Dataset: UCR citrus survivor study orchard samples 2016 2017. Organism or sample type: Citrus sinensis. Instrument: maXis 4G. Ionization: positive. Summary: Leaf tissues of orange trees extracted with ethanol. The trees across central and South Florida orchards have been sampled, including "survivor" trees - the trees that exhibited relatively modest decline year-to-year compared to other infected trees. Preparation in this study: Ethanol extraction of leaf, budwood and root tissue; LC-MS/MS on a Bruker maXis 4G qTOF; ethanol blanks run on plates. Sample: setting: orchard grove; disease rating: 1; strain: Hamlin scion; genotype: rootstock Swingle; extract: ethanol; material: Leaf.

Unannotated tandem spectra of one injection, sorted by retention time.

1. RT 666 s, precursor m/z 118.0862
118.0868,9999 94.9403,505

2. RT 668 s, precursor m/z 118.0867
118.0870,9999 116.0396,514

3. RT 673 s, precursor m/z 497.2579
495.7534,3603 495.3489,1356 494.5619,1473 343.1635,1783 338.9991,1976 338.1581,1666 337.1491,8139 336.1958,1783 336.1585,4108 335.2631,3371 335.1499,9999 332.1531,3798 266.0833,1279 245.0390,1163 240.9827,1240 239.0578,1240 225.0347,1240 203.0234,1821 193.0228,1783 191.1372,1124 189.0044,1899 185.0849,1202 179.0400,1124 157.0133,1240 155.0031,2054 149.1314,1705 135.1165,1821 97.0310,1744

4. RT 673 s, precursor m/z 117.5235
115.9604,4360 76.2738,9999

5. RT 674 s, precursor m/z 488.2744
488.2768,9999 485.3656,745 479.2794,1170 464.9893,691 464.1279,665 448.7367,638 407.7216,851 407.1895,585 351.9551,718 349.6572,798 347.1056,1064 345.0517,825 335.2535,665 335.1981,1755 318.1786,612 317.1800,2658 279.2339,638 255.9100,585 237.0291,665 217.0929,771 217.0529,665 190.0512,585 189.0119,665 186.9729,612 150.0710,612 127.0427,558 109.1016,904 81.0727,691

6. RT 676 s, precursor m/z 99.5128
97.0083,9296 96.0127,6489 89.0213,4560 88.0284,7192 88.0027,9999 79.0017,6313

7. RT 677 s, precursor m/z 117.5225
85.0094,9999 76.9312,5454

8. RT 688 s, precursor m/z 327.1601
327.1643,7007 286.3039,1454 285.1088,4316 284.9092,1278 284.2938,9999 281.8995,1542 280.9009,1234 279.9113,1365 271.9193,1322 271.0983,3391 263.8899,1498 261.8959,5332 259.0948,1850 255.0681,1234 253.0745,1675 246.9075,3174 239.0686,3612 239.0288,1322 234.9756,1146 233.9038,5462 228.8971,1806 213.0150,1587 203.1701,1410 203.0295,1498 179.9752,1322 126.1545,2114 90.9788,1278 76.0362,2158

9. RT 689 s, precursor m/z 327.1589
327.1628,9999 325.3411,1012 296.1425,835 285.3014,1645 284.9084,658 284.2953,5292 282.0686,582 279.9046,911 271.0958,1772 266.0215,734 265.2672,861 261.8939,1949 256.0710,608 254.0843,658 253.0840,1494 251.9088,1012 245.0713,633 243.8879,1012 239.0689,1518 238.8793,582 229.0446,684 216.8942,759 215.8951,684 211.0724,835 210.8816,1215 192.8849,835 177.1382,1012 156.9940,734

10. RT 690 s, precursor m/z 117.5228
100.9566,9999 94.9439,7597 76.9316,8798

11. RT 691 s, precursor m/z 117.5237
117.9621,6113 116.9748,9999

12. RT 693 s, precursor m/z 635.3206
635.3248,9999 607.2832,221 564.2989,204 563.3105,520 562.2870,444 561.2872,1490 535.2644,234 534.2560,139 533.2646,318 520.2862,132 519.2671,136 507.2709,95 505.2520,95 474.2346,100 463.2502,113 462.2366,149 461.2325,732 460.2257,308 459.2129,260 448.2650,119 448.2178,162 447.2156,392 446.2086,199 445.2018,104 434.2469,318 434.2082,115 433.2351,225 433.1956,108

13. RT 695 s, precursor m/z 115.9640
115.9618,9999 92.9490,1753 74.9370,6596

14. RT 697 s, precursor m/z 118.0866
118.0862,9999 94.9415,1134

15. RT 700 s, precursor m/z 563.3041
563.3035,9999 549.2821,128 536.3224,152 536.2756,409 535.2886,823 534.2569,143 509.2691,107 507.2719,278 469.8421,107 462.2358,268 461.2446,348 448.2257,427 447.2182,1208 436.2551,287 435.2563,586 434.2432,329 433.2459,442 433.2065,244 432.1941,171 421.2393,104 420.2293,262 419.2267,707 406.2125,271 405.2095,341 404.2019,137 403.1947,149 340.7332,119 310.3136,152

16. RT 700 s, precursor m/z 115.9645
115.9653,9999 106.0126,1086 104.9428,1053 103.9402,822 95.9464,789 93.0368,428 74.9374,789

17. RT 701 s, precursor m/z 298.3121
298.3130,9999 296.2744,368 285.2143,435 255.9048,368 252.9721,418 250.8676,401 246.2279,435 235.9049,267 233.8994,1037 230.8605,468 228.8976,267 222.0976,301 185.8784,334 176.8797,384 126.0925,485 118.9671,418 114.9550,418

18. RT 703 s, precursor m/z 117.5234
98.9623,2763 94.9455,1974 76.9350,9999

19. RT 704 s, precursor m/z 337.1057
337.1066,9999 335.1602,857 334.8125,816 329.8861,1306 312.8875,1020 311.8775,939 310.8523,776 308.8685,653 307.8729,980 306.8792,531 276.8958,857 270.3347,1714 229.0889,1142 224.1317,980 200.8660,653 161.1296,816 100.0797,1388

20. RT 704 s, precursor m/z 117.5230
95.9428,6520 94.9415,9999

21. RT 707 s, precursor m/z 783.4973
783.5067,9999 781.5677,296 781.4339,531 780.4413,568 766.8591,321 728.9175,333 643.5516,679 618.9935,432 600.4575,457 597.4834,444 559.4091,395 519.2559,309 505.2774,753 441.3578,333 436.2766,296 387.2916,309 378.3082,321 322.2416,296 284.8114,407 259.0736,284 251.1604,284 250.1597,765 247.2042,333 205.0151,704 184.0712,642 163.1494,321 121.0982,370 99.0804,358

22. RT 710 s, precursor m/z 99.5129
97.0715,1806 97.0109,9999 88.0020,2968

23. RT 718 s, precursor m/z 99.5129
97.0116,9999 92.9457,8920 91.0005,8110

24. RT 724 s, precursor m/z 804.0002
804.0011,8241 802.0084,880 801.5287,2612 800.5280,9999 799.5214,1669 572.2398,458 521.3079,1072 520.2968,834 498.3126,1421 497.3140,2712 438.2151,467 410.1918,651 409.2027,504 407.1713,669 363.2652,559 340.1096,605 336.2574,669 335.2598,1539 335.1472,504 332.1557,651 262.2222,669 261.2221,843 225.0465,853 223.0733,440 145.0493,477 121.1034,926 95.0854,614 91.0317,678

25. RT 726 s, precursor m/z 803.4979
803.5032,1964 801.5386,633 800.5282,5781 800.4349,316 799.5242,9999 799.3582,316 798.9717,345 736.4547,354 521.3046,1192 520.2946,577 498.3263,568 497.3105,615 470.2146,307 453.9232,428 386.7716,307 337.0891,326 335.2583,391 313.0956,410 222.0918,354 190.9037,316 184.0852,428 175.0061,316

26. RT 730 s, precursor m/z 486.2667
486.2707,4577 360.1355,1289 359.1502,3423 358.6506,3755 358.1497,9999 337.1542,978 335.2661,1089 335.1534,3401 330.1224,1378 324.1068,2311 323.1056,2444 313.2725,1755 312.1004,911 311.0784,756 311.0300,756 310.1028,3066 310.0595,933 303.0896,800 260.1124,778 227.0720,778 227.0249,867 197.0482,1111 171.0327,956 160.9805,845 127.0384,778 97.0314,911 93.0685,1044 81.0709,1155

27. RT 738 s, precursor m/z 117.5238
104.9374,6996 100.0393,4000 76.9353,9999

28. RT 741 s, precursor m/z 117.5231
77.9342,9999

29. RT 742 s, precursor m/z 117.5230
94.9413,9999 76.9330,5000

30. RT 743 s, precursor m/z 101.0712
101.0711,9999 98.0099,502

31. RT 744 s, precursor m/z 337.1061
337.1029,9999 335.2541,1274 322.3191,1225 311.8652,1177 296.3280,1177 289.8544,1030 284.8362,1078 257.9094,833 239.1345,980 222.9037,1372 219.8766,1422 200.9788,686 200.8773,980 197.0030,1323 184.0663,1520 180.0739,980 87.0452,1274

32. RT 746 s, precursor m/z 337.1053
335.2505,4283 335.1794,7139 333.7394,9636 321.3085,6427 295.8532,5711 294.0841,7139 275.9124,4641 267.0681,9283 262.8302,9999 259.0849,8567 209.0472,4641 190.9047,6427 186.8758,6427 136.0326,7139 83.0794,7139

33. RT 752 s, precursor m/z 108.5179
98.0161,9285 88.0020,9999

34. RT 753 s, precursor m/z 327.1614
327.1624,9521 297.1145,2106 297.0766,1339 286.3144,1483 285.2749,1435 285.1177,2296 284.9070,2776 284.8548,1435 281.9093,2440 279.9076,9999 271.0982,3684 261.8974,5742 259.8896,1435 251.9255,1627 251.9000,1627 243.8846,2583 239.8815,1770 238.8839,1770 235.9271,1388 233.9035,3061 228.9004,1531 217.0825,1770 214.0568,1339 212.8770,1435 211.0759,3156 209.0936,1339 199.0440,1914 158.9633,1817

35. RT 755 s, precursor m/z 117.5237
95.0314,9999 94.9487,9247

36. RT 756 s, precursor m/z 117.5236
115.9664,9999 114.9586,4736 76.9330,6313 75.0546,5787

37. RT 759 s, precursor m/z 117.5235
105.0153,9999 94.9441,8705 76.9284,8705

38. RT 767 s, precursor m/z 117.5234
114.9540,8000 94.9430,6199 76.9309,9999

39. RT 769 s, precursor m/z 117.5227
106.9539,7334 94.9415,6332 75.0586,9999

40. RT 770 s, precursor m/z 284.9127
281.9170,1245 279.9038,9999 265.2186,1203 262.8970,996 261.8949,9047 261.8646,2490 259.8993,954 256.8905,2490 252.9166,954 251.9080,3984 243.8917,2075 243.0297,1245 238.8833,1369 235.8909,1660 233.8980,5019 230.8891,2365 229.1315,913 228.8946,3195 222.9042,996 210.8781,1328 210.8589,1037 203.8889,1037 201.1105,1162 183.1060,2116 182.8988,996 117.9709,1743 115.9650,954 82.9424,1079

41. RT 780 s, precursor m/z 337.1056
337.1103,9999 335.2558,2375 335.2234,601 333.8954,627 314.8857,496 296.3264,652 279.1425,522 244.8415,287 241.2391,574 203.8777,470 195.1785,705 167.0427,705 155.1070,679 147.1194,496 138.9060,392 83.0169,313 82.9497,627

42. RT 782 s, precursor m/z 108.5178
106.0171,3957 97.0109,9999 95.9524,3750

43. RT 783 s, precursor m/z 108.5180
98.0145,9999 93.0615,4694 88.0038,2856

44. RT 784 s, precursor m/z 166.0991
166.1000,9999 150.0943,853 148.0849,1047 138.1160,1318 130.0680,1202 130.0561,737 126.0910,543 125.0823,5039 124.0861,3952 123.0889,1240 107.9650,1356 97.0668,1240

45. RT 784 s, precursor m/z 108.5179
100.0135,8534 98.0134,7074 87.9982,9999 80.0458,7558

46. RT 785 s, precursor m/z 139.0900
139.0885,9999 134.9805,1000 122.0968,800 120.0447,840 119.9513,440 118.9702,1000 117.9577,600 116.9622,1040 97.0736,1201

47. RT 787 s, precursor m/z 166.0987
166.0995,9999 149.0882,494 149.0695,1538 148.0874,1456 138.0899,632 136.1029,577 136.0821,604 126.1064,879 126.0729,1292 125.0773,1566 124.0907,2363 82.9445,687

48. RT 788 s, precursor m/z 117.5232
115.0563,8434 94.9433,6873 93.9398,9999 76.9314,6560

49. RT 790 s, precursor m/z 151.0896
151.0875,9999 133.9282,1398 133.1443,769 133.0786,1328 129.0222,1468 127.0415,1748 111.0881,769 110.0713,1888 109.0741,1538

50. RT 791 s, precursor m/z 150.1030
150.1041,9999 125.9606,2105 123.9613,1841 123.0927,2105 122.0676,2808 121.9573,1754 119.0513,3244 110.0974,2280 110.0661,1754 109.0778,1930 80.9476,3859

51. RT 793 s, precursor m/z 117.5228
94.9381,7060 76.9171,9999
